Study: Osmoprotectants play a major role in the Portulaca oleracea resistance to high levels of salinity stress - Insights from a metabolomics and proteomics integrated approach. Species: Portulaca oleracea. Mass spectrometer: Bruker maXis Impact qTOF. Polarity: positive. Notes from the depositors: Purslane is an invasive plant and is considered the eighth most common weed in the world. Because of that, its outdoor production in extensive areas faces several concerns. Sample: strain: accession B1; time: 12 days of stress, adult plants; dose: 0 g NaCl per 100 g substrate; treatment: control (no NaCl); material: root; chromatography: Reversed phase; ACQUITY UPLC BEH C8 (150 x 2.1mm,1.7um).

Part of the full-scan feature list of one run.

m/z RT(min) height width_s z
323.1 6.94 2.8e3 5 -
323.1 7.04 3.2e3 4 -
294.9 7.09 2.9e3 3 -
323.1 7.14 2.6e3 4 -
294.9 7.14 3.1e3 4 -
323.1 7.16 3.1e3 5 -
294.9 7.18 3.2e3 9 -
585.4 7.21 7.3e3 155 -
371.3 7.24 3.0e3 15 -
323.1 7.29 3.0e3 3 -
307.2 7.34 2.8e3 4 -
294.9 7.34 2.8e3 5 -
622.0 7.39 3.2e3 28 -
323.1 7.39 2.7e3 2 -
323.1 7.43 2.7e3 5 -
294.9 7.49 2.9e3 7 -
371.3 7.58 2.8e3 7 -
323.1 7.59 2.8e3 4 -
294.9 7.61 2.7e3 7 -
323.1 7.66 2.7e3 3 -
371.3 7.68 3.6e3 3 -
622.0 7.69 3.1e3 13 -
585.4 7.72 6.7e3 59 -
294.9 7.72 3.2e3 5 -
323.1 7.73 2.8e3 4 -
371.3 7.73 2.9e3 2 -
294.9 7.84 3.0e3 4 -
371.3 7.88 3.1e3 10 -
294.9 7.95 2.6e3 2 -
323.1 7.97 3.0e3 15 -
371.3 7.98 2.8e3 2 -
371.3 8.03 3.0e3 6 -
622.0 8.03 3.5e3 70 -
323.1 8.05 2.8e3 4 -
294.9 8.05 2.8e3 8 -
371.3 8.10 2.9e3 5 -
323.1 8.12 3.3e3 7 -
595.5 8.20 5.6e3 15 -
294.9 8.20 3.2e3 4 -
323.1 8.22 2.9e3 4 -
371.3 8.23 2.7e3 4 -
573.5 8.24 8.7e3 15 1
559.5 8.26 3.9e3 14 -
294.9 8.26 2.9e3 4 -
371.3 8.29 2.7e3 3 -
529.5 8.31 3.1e3 15 -
323.1 8.31 2.8e3 5 -
307.2 8.41 2.8e3 9 1
323.1 8.43 3.5e3 8 -
371.3 8.45 3.1e3 12 -
294.9 8.50 3.0e3 4 -
371.3 8.58 2.7e3 3 -
323.1 8.60 3.1e3 6 -
585.4 8.62 6.1e3 37 -
307.2 8.63 2.7e3 9 -
371.3 8.65 3.6e3 5 -
294.9 8.68 3.1e3 6 -
294.9 8.73 2.8e3 4 -
323.1 8.80 3.2e3 4 1
371.3 8.93 2.7e3 8 -
371.3 9.05 3.3e3 3 1
323.1 9.06 3.6e3 11 -
294.9 9.07 2.7e3 4 -
294.9 9.13 3.0e3 7 -
485.3 9.16 3.4e3 4 -
371.3 9.19 2.9e3 4 -
288.9 9.29 3.9e3 387 -
323.1 9.29 3.3e3 8 -
307.2 9.30 2.7e3 5 -
294.9 9.37 2.8e3 7 -
585.4 9.37 6.3e3 85 -
371.3 9.37 3.0e3 13 -
323.1 9.45 2.9e3 7 -
371.3 9.46 2.8e3 3 -
294.9 9.47 2.7e3 9 -
323.1 9.51 3.0e3 4 -
371.3 9.61 3.4e3 9 -
329.2 9.62 2.7e3 108 -
323.1 9.63 2.8e3 4 1
371.3 9.67 3.1e3 5 -
305.1 9.70 6.5e3 173 -
294.9 9.72 2.8e3 3 -
622.0 9.76 3.1e3 78 -
451.5 9.77 3.1e3 29 -
323.1 9.79 3.5e3 3 -
371.3 9.79 2.9e3 6 -
922.0 9.80 3.3e3 80 -
294.9 9.82 3.0e3 5 -
623.5 9.92 3.2e3 6 -
323.1 9.95 3.0e3 6 -
623.5 9.97 3.8e3 4 -
601.5 10.04 7.0e3 15 1
623.5 10.05 3.4e3 4 1
294.9 10.05 2.8e3 4 1
307.2 10.05 2.8e3 8 1
323.1 10.09 3.0e3 6 -
371.3 10.14 3.1e3 5 -
587.5 10.15 2.7e3 15 1
371.3 10.21 3.0e3 4 -
323.1 10.27 2.9e3 2 -
371.3 10.31 3.2e3 6 -
294.9 10.39 3.3e3 3 -
323.1 10.46 3.2e3 6 -
585.4 10.47 5.7e3 11 -
622.0 10.51 2.9e3 11 -
471.8 10.51 9.3e3 2 1
489.8 10.51 6.9e3 2 1
379.0 10.51 6.3e3 2 -
453.8 10.51 4.4e3 3 1
531.8 10.51 3.6e3 3 -
323.0 10.51 3.5e3 2 -
499.9 10.51 2.8e3 2 -
294.9 10.52 4.4e3 7 1
513.8 10.52 3.3e3 2 -
371.3 10.53 3.5e3 15 -
323.1 10.57 2.6e3 5 -
371.3 10.63 3.4e3 6 -
323.1 10.67 3.0e3 5 -
371.3 10.71 3.2e3 3 -
323.1 10.76 2.8e3 3 -
371.3 10.77 3.0e3 2 -
371.3 10.81 3.9e3 3 -
323.1 10.86 3.2e3 12 -
294.9 10.88 2.9e3 3 -
837.7 10.94 4.1e3 16 1
294.9 10.96 2.6e3 6 -
832.7 10.96 2.6e3 15 1
307.2 10.98 2.9e3 4 -
585.4 10.99 5.4e3 53 -
853.6 10.99 3.5e3 15 -
371.3 11.01 3.4e3 3 -
371.3 11.03 3.1e3 3 -
323.1 11.04 3.4e3 5 1
371.3 11.09 3.3e3 3 1
294.9 11.11 3.4e3 10 -
371.3 11.14 3.0e3 2 -
922.0 11.17 3.3e3 95 -
371.3 11.18 2.8e3 3 -
622.0 11.19 3.3e3 119 -
371.3 11.26 3.1e3 6 -
294.9 11.28 2.9e3 10 -
323.1 11.34 3.3e3 8 -
323.1 11.37 2.7e3 2 -
371.3 11.41 3.0e3 5 -
371.3 11.46 3.0e3 3 -
323.1 11.47 3.3e3 6 -
323.1 11.51 2.7e3 3 -
294.9 11.54 2.8e3 11 -
371.3 11.56 3.0e3 5 -
323.1 11.66 3.3e3 2 -
307.2 11.66 2.8e3 3 -
371.3 11.69 3.2e3 7 -
294.9 11.69 2.8e3 6 -
323.1 11.71 2.7e3 2 -
305.1 11.77 6.9e3 86 -
647.5 11.77 3.6e3 9 1
371.3 11.77 3.4e3 5 -
323.1 11.78 3.1e3 4 -
470.5 11.81 3.0e3 16 -
323.1 11.85 2.7e3 4 -
371.3 11.89 3.2e3 6 -
323.1 11.91 3.4e3 8 -
294.9 11.95 2.8e3 7 -
371.3 12.00 2.9e3 4 -
294.9 12.07 2.8e3 3 -
371.3 12.08 3.1e3 5 -
871.6 12.13 1.3e4 16 -
615.5 12.13 2.6e3 13 1
323.1 12.14 3.1e3 5 -
371.3 12.15 2.7e3 2 -
872.6 12.16 8.2e3 16 1
323.1 12.23 2.8e3 9 -
371.3 12.25 3.5e3 5 -
413.3 12.34 6.4e3 217 -
371.3 12.34 2.6e3 2 -
371.3 12.39 2.6e3 3 -
323.1 12.45 3.2e3 11 -
323.1 12.60 3.0e3 7 -
371.3 12.73 3.2e3 2 -
323.1 12.73 3.1e3 3 -
294.9 12.73 2.8e3 5 -
371.3 12.77 2.9e3 2 -
323.1 12.80 2.7e3 4 -
294.9 12.80 2.9e3 4 -
323.1 12.84 3.3e3 4 -
371.3 12.86 2.9e3 3 -
323.1 12.99 3.8e3 5 -
323.1 13.01 3.3e3 3 -
371.3 13.02 3.6e3 7 -
371.3 13.11 2.8e3 2 -
323.1 13.14 3.7e3 6 -
585.4 13.15 5.9e3 187 -
305.1 13.19 6.4e3 19 -
371.3 13.20 3.5e3 5 -
307.2 13.22 2.8e3 8 -
323.1 13.23 3.3e3 6 -
371.3 13.28 3.4e3 7 -
305.1 13.34 6.4e3 19 -
866.7 13.34 2.7e3 18 -
371.3 13.35 3.2e3 3 -
323.1 13.35 3.1e3 6 -
371.3 13.43 3.8e3 3 1
307.2 13.43 2.7e3 8 -
447.3 13.44 4.2e3 337 -
323.1 13.48 2.9e3 4 -
294.9 13.55 3.0e3 13 -
323.1 13.55 2.8e3 2 -
371.3 13.56 3.5e3 5 -
305.1 13.57 6.8e3 14 -
922.0 13.57 4.1e3 61 -
1222.0 13.57 3.8e3 2 -
409.4 13.57 3.6e3 3 -
471.8 13.57 3.3e3 2 -
489.8 13.57 3.2e3 2 -
513.8 13.57 2.7e3 2 -
371.3 13.60 3.4e3 2 -
323.1 13.61 3.4e3 3 -
371.3 13.63 3.4e3 3 -
892.7 13.64 3.9e3 12 -
323.1 13.65 3.5e3 2 -
913.7 13.67 3.1e3 14 1
409.4 13.69 5.1e3 8 -
323.1 13.69 2.9e3 2 -
675.5 13.69 6.3e3 14 1
371.3 13.69 3.0e3 5 -
659.6 13.71 4.9e3 11 1
323.1 13.72 3.7e3 9 -
409.4 13.74 4.1e3 2 -
371.3 13.83 4.3e3 4 -
307.2 13.84 2.7e3 21 -
323.1 13.87 3.0e3 4 -
371.3 13.89 2.7e3 2 1
429.2 13.91 3.7e3 121 -
654.6 13.92 3.6e3 8 1
305.1 13.93 6.5e3 15 -
371.3 13.94 3.1e3 4 -
371.3 14.05 3.1e3 5 -
323.1 14.09 3.6e3 12 -
305.1 14.11 6.7e3 8 -
323.1 14.13 3.5e3 4 -
371.3 14.16 3.5e3 5 -
323.1 14.19 3.9e3 8 -
863.6 14.19 2.7e3 12 -
842.7 14.20 3.5e3 14 1
371.3 14.23 3.7e3 6 -
868.7 14.26 4.1e3 6 -
371.2 14.26 2.9e3 3 -
305.1 14.35 6.5e3 18 -
889.7 14.41 4.5e3 20 1
868.7 14.43 5.8e3 11 1
371.3 14.45 4.5e3 11 -
323.1 14.45 3.5e3 11 -
894.7 14.46 5.5e3 3 -
305.1 14.48 6.8e3 13 -
371.3 14.52 3.7e3 8 -
323.1 14.52 2.8e3 3 -
868.7 14.53 4.8e3 4 -
294.9 14.55 2.6e3 7 -
922.0 14.57 3.4e3 108 -
323.1 14.57 2.6e3 2 -
894.7 14.58 8.9e3 6 1
915.7 14.59 5.4e3 12 1
894.8 14.61 8.1e3 6 1
899.7 14.61 3.0e3 11 -
371.3 14.68 3.8e3 2 -
323.1 14.68 3.8e3 10 -
371.3 14.70 3.3e3 2 -
338.3 14.71 4.0e3 782 -
371.3 14.75 3.7e3 2 -
294.9 14.76 3.0e3 5 -
323.1 14.76 2.8e3 4 -
323.1 14.83 3.2e3 4 -
397.4 14.86 2.9e3 13 -
371.3 14.90 3.9e3 7 -
323.1 14.91 3.3e3 5 -
715.6 14.93 3.7e3 30 -
694.6 14.93 2.7e3 25 -
397.4 14.95 3.4e3 5 -
307.2 14.95 2.6e3 10 -
305.1 14.97 6.7e3 22 -
371.3 14.99 3.6e3 2 -
323.1 15.01 2.9e3 5 -
371.3 15.03 4.0e3 7 -
844.7 15.11 5.5e3 15 1
865.7 15.13 3.6e3 15 -
409.4 15.17 2.7e3 3 -
371.3 15.23 3.6e3 3 -
305.1 15.25 6.0e3 7 -
323.1 15.26 3.5e3 16 -
305.1 15.27 5.2e3 2 -
875.7 15.28 4.6e3 5 1
409.4 15.28 3.6e3 6 -
703.6 15.28 4.2e3 13 1
875.7 15.33 5.4e3 8 -
371.3 15.33 3.8e3 8 -
891.7 15.34 1.1e4 13 1
897.8 15.34 3.3e3 3 -
870.7 15.38 2.0e4 12 1
897.8 15.39 4.2e3 2 1
305.1 15.41 7.1e3 11 -
323.1 15.41 3.3e3 5 -
918.7 15.42 3.1e3 10 -
371.3 15.43 3.8e3 6 -
896.8 15.43 7.0e3 13 1
917.7 15.45 4.7e3 11 -
305.1 15.48 6.4e3 3 -
323.1 15.48 3.6e3 10 -
759.7 15.52 3.1e3 4 -
305.1 15.53 6.7e3 3 -
305.1 15.61 6.6e3 9 -
371.3 15.62 3.4e3 7 -
775.7 15.63 4.9e3 11 -
323.1 15.63 3.7e3 7 -
754.7 15.63 5.5e3 12 1
759.7 15.63 3.7e3 9 1
305.1 15.76 7.8e3 5 -
323.1 15.78 3.4e3 3 -
371.3 15.78 3.9e3 4 -
323.1 15.83 3.8e3 7 -
922.0 15.87 3.4e3 40 1
371.3 15.90 3.9e3 5 -
547.4 15.92 7.4e3 640 -
371.3 15.94 3.7e3 4 -
323.1 15.97 3.3e3 2 -
846.7 15.98 8.3e3 12 -
307.2 15.98 2.7e3 8 -
867.7 15.99 4.5e3 10 1
305.1 16.00 7.5e3 12 -
847.8 16.01 6.2e3 16 -
867.7 16.03 4.6e3 7 -
323.1 16.03 3.3e3 3 -
371.3 16.04 4.3e3 4 -
874.8 16.04 3.6e3 4 1
305.1 16.05 6.2e3 2 -
766.6 16.08 5.4e3 10 1
371.3 16.09 3.8e3 2 -
323.1 16.09 3.3e3 4 -
846.7 16.10 7.6e3 6 -
787.6 16.10 2.7e3 12 -
851.7 16.11 2.7e3 17 -
922.0 16.12 3.2e3 3 -
872.8 16.14 2.6e4 11 1
893.7 16.14 1.3e4 11 1
877.7 16.14 6.7e3 13 1
323.1 16.14 3.5e3 2 -
305.1 16.17 7.2e3 13 -
874.8 16.17 4.5e3 7 -
323.1 16.20 4.0e3 3 -
371.3 16.22 3.4e3 2 -
323.1 16.24 4.2e3 2 -
371.3 16.26 3.5e3 2 -
922.0 16.27 3.0e3 14 -
307.2 16.29 2.7e3 18 -
371.3 16.31 3.9e3 2 -
371.3 16.35 3.4e3 2 -
323.1 16.38 3.5e3 3 -
323.1 16.43 3.5e3 3 -
305.1 16.44 7.2e3 7 -
305.1 16.48 7.2e3 10 -
585.4 16.48 4.5e3 130 -
323.1 16.48 3.4e3 2 -
922.0 16.48 3.2e3 15 1
919.7 16.48 2.8e3 26 -
898.8 16.50 5.1e3 12 1
371.3 16.50 4.2e3 6 -
323.1 16.57 3.4e3 6 -
822.7 16.58 3.9e3 17 1
371.3 16.62 4.4e3 4 -
783.8 16.65 2.6e3 9 -
323.1 16.66 3.3e3 7 -
803.7 16.67 3.0e3 12 -
782.8 16.69 3.9e3 9 -
922.0 16.71 2.7e3 2 -
305.1 16.73 7.2e3 9 -
782.8 16.75 3.6e3 2 -
922.0 16.77 3.1e3 3 -
848.8 16.78 1.8e4 12 1
869.7 16.78 8.8e3 13 -
874.8 16.79 6.5e3 3 1
853.7 16.79 5.4e3 8 1
323.1 16.80 3.6e3 3 -
870.7 16.82 5.5e3 11 -
874.8 16.86 1.1e4 5 -
896.7 16.86 3.8e3 12 1
875.8 16.88 6.6e3 7 1
371.3 16.88 4.0e3 4 -
323.1 16.91 3.2e3 3 -
895.7 16.92 5.9e3 12 -
874.8 16.93 9.1e3 3 -
879.7 16.93 3.3e3 12 -
305.1 16.94 6.1e3 2 -
371.3 16.97 3.7e3 7 -
323.1 16.98 3.4e3 3 -
323.1 17.02 3.5e3 9 -
371.3 17.05 3.7e3 2 -
305.1 17.06 7.0e3 15 -
371.3 17.08 3.4e3 2 -
874.8 17.11 3.9e3 7 -
371.3 17.14 4.3e3 5 -
323.1 17.16 3.4e3 9 -
